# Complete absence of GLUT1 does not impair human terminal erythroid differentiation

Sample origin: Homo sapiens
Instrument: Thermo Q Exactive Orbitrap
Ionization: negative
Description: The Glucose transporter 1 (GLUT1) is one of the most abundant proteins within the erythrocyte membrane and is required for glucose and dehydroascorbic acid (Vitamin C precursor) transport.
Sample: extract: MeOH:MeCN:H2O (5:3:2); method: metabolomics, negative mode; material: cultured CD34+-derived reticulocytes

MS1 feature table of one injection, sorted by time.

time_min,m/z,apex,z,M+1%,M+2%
0.64,100.0388,2.5e4,-,-,-
0.64,621.0335,1.2e4,-,-,-
0.65,350.9241,5.2e4,-,-,-
0.65,387.0260,5.1e4,-,-,-
0.65,187.0966,2.7e4,-,-,-
0.65,352.9213,2.3e4,-,-,-
0.65,530.9037,1.9e4,-,-,-
0.65,448.9007,1.6e4,-,-,-
0.65,509.0405,1.4e4,-,-,-
0.65,514.9294,1.3e4,-,-,-
0.66,116.0702,4.5e4,-,-,-
0.66,270.9001,1.1e4,-,-,-
0.67,320.9344,5.8e4,-,-,-
0.67,268.9211,5.2e4,-,-,-
0.67,336.9085,4.9e4,-,-,-
0.67,240.9282,4.0e4,-,-,-
0.67,130.0859,3.0e4,-,-,-
0.67,352.8824,2.6e4,-,-,-
0.67,129.0040,2.5e4,-,-,-
0.67,115.9192,1.9e4,-,-,-
0.67,284.8950,1.5e4,-,-,-
0.67,584.8757,1.1e4,-,-,-
0.67,420.9086,7.0e3,-,-,-
0.67,600.8497,6.7e3,-,-,-
0.67,224.9777,5.9e4,-,-,-
0.67,322.8927,5.2e4,-,-,-
0.67,306.9188,4.3e4,-,-,-
0.67,402.9997,3.4e4,-,-,-
0.67,455.0133,2.7e4,-,-,-
0.67,263.9793,2.6e4,-,-,-
0.67,338.8665,2.4e4,-,-,-
0.67,322.9550,2.4e4,-,-,-
0.67,256.9025,2.4e4,-,-,-
0.67,418.9114,2.3e4,-,-,-
0.67,270.8794,2.2e4,-,-,-
0.67,338.9053,2.1e4,-,-,-
0.67,404.8957,2.0e4,-,-,-
0.67,322.9313,1.9e4,-,-,-
0.67,336.9472,1.7e4,-,-,-
0.67,324.8898,1.7e4,-,-,-
0.67,488.8572,1.7e4,-,-,-
0.67,516.8881,1.6e4,-,-,-
0.67,390.8801,1.6e4,-,-,-
0.67,388.9219,1.4e4,-,-,-
0.67,420.8697,1.4e4,-,-,-
0.67,502.8727,1.4e4,-,-,-
0.67,434.8852,1.3e4,-,-,-
0.67,472.8833,1.2e4,-,-,-
0.67,354.8795,1.2e4,-,-,-
0.67,598.8912,1.1e4,-,-,-
0.67,406.8539,1.1e4,-,-,-
0.67,340.8640,1.1e4,-,-,-
0.67,537.0162,1.1e4,-,-,-
0.67,586.8337,9.4e3,-,-,-
0.67,568.9017,8.9e3,-,-,-
0.67,368.8951,8.8e3,-,-,-
0.67,308.9788,8.3e3,-,-,-
0.67,436.8828,8.3e3,-,-,-
0.67,272.8767,8.0e3,-,-,-
0.67,518.8460,7.9e3,-,-,-
0.67,572.8185,7.7e3,-,-,-
0.67,392.9404,7.2e3,-,-,-
0.67,504.8311,7.0e3,-,-,-
0.67,532.8622,6.9e3,-,-,-
0.67,422.8671,6.3e3,-,-,-
0.67,422.8282,6.1e3,-,-,-
0.67,652.8635,6.0e3,-,-,-
0.67,408.8508,5.7e3,-,-,-
0.68,320.9968,5.5e4,-,-,-
0.68,456.9716,5.2e4,-,-,-
0.68,510.9430,4.4e4,-,-,-
0.68,470.9871,4.0e4,-,-,-
0.68,308.9157,1.8e4,-,-,-
0.68,523.0004,1.7e4,-,-,-
0.68,181.9753,1.5e4,-,-,-
0.68,392.9005,1.4e4,-,-,-
0.68,650.9673,1.3e4,-,-,-
0.68,280.9478,1.2e4,-,-,-
0.68,674.9499,1.2e4,-,-,-
0.68,570.8601,1.1e4,-,-,-
0.68,279.9531,1.1e4,-,-,-
0.68,556.8449,1.0e4,-,-,-
0.68,540.8707,1.0e4,-,-,-
0.68,392.8768,9.5e3,-,-,-
0.68,718.9546,8.4e3,-,-,-
0.68,567.0056,7.6e3,-,-,-
0.68,654.8212,7.2e3,-,-,-
0.68,460.9273,6.8e3,-,-,-
0.68,558.8028,6.0e3,-,-,-
0.69,469.0287,1.1e4,-,-,-
0.69,458.8679,1.1e4,-,-,-
0.69,554.8858,8.5e3,-,-,-
0.69,746.8550,6.1e3,-,-,-
0.70,428.9401,6.4e4,-,-,-
0.70,376.9268,5.9e4,-,-,-
0.70,442.9559,5.8e4,-,-,-
0.70,390.9426,5.5e4,-,-,-
0.70,426.9819,4.8e4,-,-,-
0.70,398.9506,4.5e4,-,-,-
0.70,496.9276,4.5e4,-,-,-
0.70,440.9976,4.4e4,-,-,-
0.70,524.9587,4.4e4,-,-,-
0.70,430.8985,4.3e4,-,-,-
0.70,526.9170,3.9e4,1,14,18
0.70,404.9581,3.7e4,-,-,-
0.70,472.9453,3.6e4,-,-,-
0.70,308.9395,3.5e4,-,-,-
0.70,538.9745,3.5e4,-,-,-
0.70,580.8889,3.1e4,-,-,-
0.70,554.9484,3.1e4,-,-,-
0.70,608.9205,2.7e4,-,-,-
0.70,578.9306,2.7e4,-,-,-
0.70,508.9847,2.4e4,-,-,-
0.70,468.8961,2.3e4,-,-,-
0.70,592.9464,2.3e4,-,-,-
0.70,568.9640,2.3e4,-,-,-
0.70,606.9623,2.2e4,-,-,-
0.70,552.9902,2.1e4,-,-,-
0.70,494.9692,2.0e4,-,-,-
0.70,610.8785,1.8e4,-,-,-
0.70,485.0027,1.8e4,-,-,-
0.70,466.9380,1.7e4,-,-,-
0.70,624.8942,1.7e4,-,-,-
0.70,570.9221,1.6e4,-,-,-
0.70,620.9777,1.5e4,-,-,-
0.70,638.9099,1.5e4,-,-,-
0.70,690.9239,1.3e4,-,-,-
0.70,688.9656,1.3e4,-,-,-
0.70,632.9029,1.3e4,-,-,-
0.70,359.9984,1.3e4,-,-,-
0.70,692.8826,1.2e4,-,-,-
0.70,704.9395,1.2e4,-,-,-
0.70,660.9347,1.2e4,-,-,-
0.70,706.8982,1.1e4,-,-,-
0.70,500.9766,1.1e4,-,-,-
0.70,678.8667,1.1e4,-,-,-
0.70,294.9635,1.1e4,-,-,-
0.70,652.9258,1.1e4,-,-,-
0.70,306.0264,1.1e4,-,-,-
0.70,720.9133,1.0e4,-,-,-
0.70,536.8837,1.0e4,-,-,-
0.70,378.9244,1.0e4,-,-,-
0.70,452.9226,1.0e4,-,-,-
0.70,502.9348,9.3e3,-,-,-
0.70,590.9881,9.3e3,-,-,-
0.70,760.8716,9.0e3,-,-,-
0.70,618.8871,8.9e3,-,-,-
0.70,420.9317,8.9e3,-,-,-
0.70,774.8852,8.5e3,-,-,-
0.70,264.9705,8.4e3,-,-,-
0.70,446.9112,8.3e3,-,-,-
0.70,584.9383,8.1e3,-,-,-
0.70,562.9564,7.8e3,-,-,-
0.70,620.8450,7.7e3,-,-,-
0.70,296.9217,7.5e3,-,-,-
0.70,626.8529,7.3e3,-,-,-
0.70,264.9799,6.7e3,-,-,-
0.70,498.9231,6.1e3,-,-,-
0.70,708.8567,6.0e3,-,-,-
0.70,640.8686,5.3e3,-,-,-
0.70,324.9134,4.9e3,-,-,-
0.70,414.9247,6.7e4,-,-,-
0.70,482.9119,4.6e4,-,-,-
0.70,444.9142,4.5e4,-,-,-
0.70,498.8859,4.5e4,1,10,-
0.70,400.9089,4.4e4,-,-,-
0.70,512.9012,4.4e4,-,-,-
0.70,458.9299,3.9e4,-,-,-
0.70,540.9327,3.5e4,-,-,-
0.70,384.9351,3.1e4,-,-,-
0.70,594.9047,3.0e4,-,-,-
0.70,566.8732,2.8e4,-,-,-
0.70,622.9360,2.6e4,-,-,-
0.70,486.9611,2.6e4,-,-,-
0.70,528.8753,2.4e4,-,-,-
0.70,514.8594,2.3e4,-,-,-
0.70,564.9148,2.3e4,-,-,-
0.70,596.8630,2.2e4,-,-,-
0.70,550.8993,2.1e4,-,-,-
0.70,636.9517,2.1e4,-,-,-
0.70,582.8472,1.9e4,-,-,-
0.70,542.8908,1.9e4,-,-,-
0.70,556.9066,1.9e4,-,-,-
0.70,446.8722,1.8e4,-,-,-
0.70,662.8929,1.8e4,-,-,-
0.70,676.9085,1.8e4,-,-,-
0.70,648.8767,1.6e4,-,-,-
0.70,650.8354,1.5e4,-,-,-
0.70,646.9188,1.4e4,-,-,-
0.70,488.9192,1.4e4,-,-,-
0.70,460.8879,1.4e4,-,-,-
0.70,664.8511,1.4e4,-,-,-
0.70,474.9034,1.3e4,-,-,-
0.70,634.8613,1.3e4,-,-,-
0.70,293.9689,1.3e4,-,-,-
0.70,406.9160,1.1e4,-,-,-
0.70,744.8972,9.3e3,-,-,-
0.70,564.8935,9.0e3,-,-,-
0.70,680.8250,8.8e3,-,-,-
0.70,732.8399,8.8e3,-,-,-
0.70,514.8988,8.5e3,-,-,-
0.70,544.8494,8.4e3,-,-,-
0.70,748.8140,7.9e3,-,-,-
0.70,636.8200,7.4e3,-,-,-
0.70,716.8658,7.4e3,-,-,-
0.70,548.9410,7.2e3,-,-,-
0.70,398.9302,6.8e3,-,-,-
0.70,718.8245,6.5e3,-,-,-
0.70,444.9523,6.4e3,-,-,-
0.70,382.9559,5.9e3,-,-,-
0.70,632.8805,5.6e3,-,-,-
0.70,516.8574,5.5e3,-,-,-
0.70,384.9714,5.1e3,-,-,-
0.71,294.9237,4.9e4,-,-,-
0.71,552.8577,1.3e4,-,-,-
0.71,734.7974,6.7e3,-,-,-
0.72,166.9926,1.9e4,-,-,-
0.72,534.9042,5.0e3,-,-,-
0.73,234.9807,2.7e4,-,-,-
0.73,378.8849,1.7e4,-,-,-
0.73,432.8567,1.6e4,-,-,-
0.73,213.0850,1.4e4,-,-,-
0.73,416.9201,9.7e3,-,-,-
0.73,418.8787,9.5e3,-,-,-
0.73,598.8210,9.3e3,-,-,-
0.73,198.9443,8.8e3,-,-,-
0.73,250.9643,8.5e3,-,-,-
0.73,612.8367,8.4e3,-,-,-
0.73,550.8781,8.2e3,-,-,-
0.73,618.8656,8.2e3,-,-,-
0.73,500.8824,8.1e3,-,-,-
0.73,432.8949,7.5e3,-,-,-
0.73,400.9450,7.4e3,-,-,-
0.73,566.8520,7.4e3,-,-,-
0.73,482.8912,6.2e3,-,-,-
0.73,199.0691,5.7e3,-,-,-
0.73,466.9171,4.9e3,-,-,-
0.73,652.7927,3.6e3,-,-,-
0.74,416.8830,3.2e4,-,-,-
0.74,484.8701,2.4e4,-,-,-
0.74,500.8442,1.9e4,-,-,-
0.74,364.8694,1.9e4,-,-,-
0.74,536.8625,1.4e4,-,-,-
0.74,568.8315,1.4e4,-,-,-
0.74,620.8237,1.1e4,-,-,-
0.74,604.8501,1.0e4,-,-,-
0.74,470.8912,9.7e3,-,-,-
0.74,520.8886,9.5e3,-,-,-
0.74,452.9013,9.3e3,-,-,-
0.74,282.9062,9.3e3,-,-,-
0.74,530.8328,9.3e3,-,-,-
0.74,666.8092,8.7e3,-,-,-
0.74,688.8104,8.6e3,-,-,-
0.74,634.8389,8.5e3,-,-,-
0.74,704.7833,7.9e3,-,-,-
0.74,584.8055,7.3e3,-,-,-
0.74,516.8177,7.2e3,-,-,-
0.74,756.7985,6.6e3,-,-,-
0.74,484.9072,6.6e3,-,-,-
0.74,182.9667,5.9e3,-,-,-
0.74,502.8405,5.8e3,-,-,-
0.74,740.8247,5.4e3,-,-,-
0.74,542.8084,4.3e3,-,-,-
0.75,99.0048,4.0e4,-,-,-
0.75,130.9562,2.5e4,-,-,-
0.75,302.9685,2.2e4,-,-,-
0.75,590.8349,1.2e4,-,-,-
0.75,386.9298,9.9e3,-,-,-
0.75,296.8823,9.4e3,-,-,-
0.75,672.8376,8.5e3,-,-,-
0.75,674.7964,8.4e3,-,-,-
0.75,574.8604,6.9e3,-,-,-
0.75,370.9559,6.1e3,-,-,-
0.75,664.7684,5.5e3,-,-,-
0.75,498.8649,4.9e3,-,-,-
0.75,526.8347,4.7e3,-,-,-
0.75,460.8635,4.6e3,-,-,-
0.75,594.8221,3.8e3,-,-,-
0.75,774.7323,3.7e3,-,-,-
0.75,434.8533,3.6e3,-,-,-
0.75,212.9202,1.2e4,-,-,-
0.75,278.9238,9.8e3,-,-,-
0.75,226.9101,9.1e3,-,-,-
0.75,114.9788,8.9e3,-,-,-
0.75,486.8655,7.6e3,-,-,-
0.75,454.9175,6.9e3,-,-,-
0.75,186.9380,5.5e3,-,-,-
0.75,362.8859,4.5e3,-,-,-
0.75,330.9424,4.3e3,-,-,-
0.76,372.9141,1.4e4,-,-,-
0.76,506.8730,1.2e4,-,-,-
0.76,690.7705,8.3e3,-,-,-
0.76,310.8719,8.1e3,-,-,-
0.76,706.7436,5.8e3,-,-,-
0.76,646.8021,5.7e3,-,-,-
0.76,232.9747,5.4e3,-,-,-
0.76,658.8230,5.4e3,-,-,-
0.76,676.7929,4.8e3,-,-,-
0.76,530.7897,4.7e3,-,-,-
0.76,446.8476,4.1e3,-,-,-
0.76,598.7768,3.9e3,-,-,-
0.77,220.9649,6.6e4,-,-,-
0.77,236.9390,4.2e4,-,-,-
0.77,304.9268,4.1e4,-,-,-
0.77,288.9529,3.8e4,-,-,-
0.77,370.8985,3.1e4,-,-,-
0.77,320.9006,3.0e4,-,-,-
0.77,354.9246,2.4e4,-,-,-
0.77,318.9424,2.3e4,-,-,-
0.77,454.8599,2.3e4,-,-,-
0.77,522.8470,1.9e4,-,-,-
0.77,334.9171,1.8e4,-,-,-
0.77,388.8883,1.7e4,-,-,-
0.77,250.9548,1.7e4,-,-,-
0.77,384.9144,1.7e4,-,-,-
0.77,252.9131,1.6e4,-,-,-
0.77,210.9360,1.5e4,-,-,-
0.77,438.8857,1.4e4,-,-,-
0.77,554.7942,1.4e4,-,-,-
0.77,606.8087,1.4e4,-,-,-
0.77,468.8754,1.3e4,-,-,-
0.77,294.8978,1.3e4,-,-,-
0.77,402.9039,1.3e4,-,-,-
0.77,552.8365,1.2e4,-,-,-
0.77,368.9402,1.2e4,-,-,-
0.77,300.9528,1.1e4,-,-,-
0.77,456.8754,9.5e3,-,-,-
0.77,444.8308,8.1e3,-,-,-
0.77,596.7801,8.1e3,-,-,-
0.77,528.7924,7.8e3,-,-,-
0.77,568.8102,7.5e3,-,-,-
0.77,440.9015,7.4e3,-,-,-
0.77,512.8182,7.3e3,-,-,-
0.77,580.8062,7.1e3,-,-,-
0.77,428.8566,7.0e3,-,-,-
0.77,540.8182,6.9e3,-,-,-
0.77,544.7663,5.8e3,-,-,-
0.77,592.8302,5.8e3,-,-,-
0.77,378.8593,5.7e3,-,-,-
0.77,280.9206,5.4e3,-,-,-
0.77,188.9145,4.9e3,-,-,-
0.77,296.8952,4.9e3,-,-,-
0.77,338.8875,4.9e3,-,-,-
0.77,488.8231,4.8e3,-,-,-
0.77,212.9331,4.7e3,-,-,-
0.77,678.7838,3.8e3,-,-,-
0.77,556.7926,3.8e3,-,-,-
0.77,362.8664,3.7e3,-,-,-
0.77,582.8021,3.6e3,-,-,-
0.77,430.8748,3.6e3,-,-,-
0.77,225.1102,3.2e3,-,-,-
0.78,286.9374,3.4e4,-,-,-
0.78,386.8726,2.4e4,-,-,-
0.78,470.8335,1.8e4,-,-,-
0.78,538.8209,1.8e4,-,-,-
0.78,486.8072,1.1e4,-,-,-
0.78,404.8620,9.7e3,-,-,-
0.78,622.7822,9.6e3,-,-,-
0.78,308.8559,9.6e3,-,-,-
0.78,376.8433,9.2e3,-,-,-
0.78,578.8140,8.9e3,-,-,-
0.78,472.8492,8.9e3,-,-,-
0.78,129.9614,8.0e3,-,-,-
0.78,356.9403,8.0e3,-,-,-
0.78,562.8399,7.3e3,-,-,-
0.78,460.8050,7.0e3,-,-,-
0.78,494.8521,6.7e3,-,-,-
0.78,638.7561,6.7e3,-,-,-
0.78,326.9297,6.4e3,-,-,-
0.78,594.7883,6.1e3,-,-,-
0.78,612.7542,6.0e3,-,-,-
0.78,662.7756,5.7e3,-,-,-
0.78,608.8049,5.5e3,-,-,-
0.78,354.8618,5.1e3,-,-,-
0.78,378.8406,5.0e3,-,-,-
0.78,576.8558,4.9e3,-,-,-
0.78,624.7801,4.7e3,-,-,-
0.78,660.8176,4.7e3,-,-,-
0.78,514.8148,4.3e3,-,-,-
0.78,446.8280,4.1e3,-,-,-
0.78,496.8453,4.0e3,-,-,-
0.78,500.8233,3.9e3,-,-,-
0.78,660.7605,3.9e3,-,-,-
0.78,426.0219,3.6e3,-,-,-
0.79,402.8464,1.3e4,-,-,-
0.79,484.8494,1.1e4,-,-,-
0.79,524.8431,7.1e3,-,-,-
0.79,422.9119,5.6e3,-,-,-
0.79,180.9299,4.8e3,-,-,-
0.79,472.8309,4.7e3,-,-,-
0.79,568.7853,4.5e3,-,-,-
0.79,420.8358,3.9e3,-,-,-
0.79,228.9075,3.3e3,-,-,-
0.79,390.8595,3.1e3,-,-,-
0.80,302.9112,4.2e4,-,-,-
0.80,360.8693,1.1e4,-,-,-
0.80,510.8261,7.7e3,-,-,-
0.80,310.8535,5.7e3,-,-,-
0.80,576.7974,5.1e3,-,-,-
0.80,440.8807,4.9e3,-,-,-
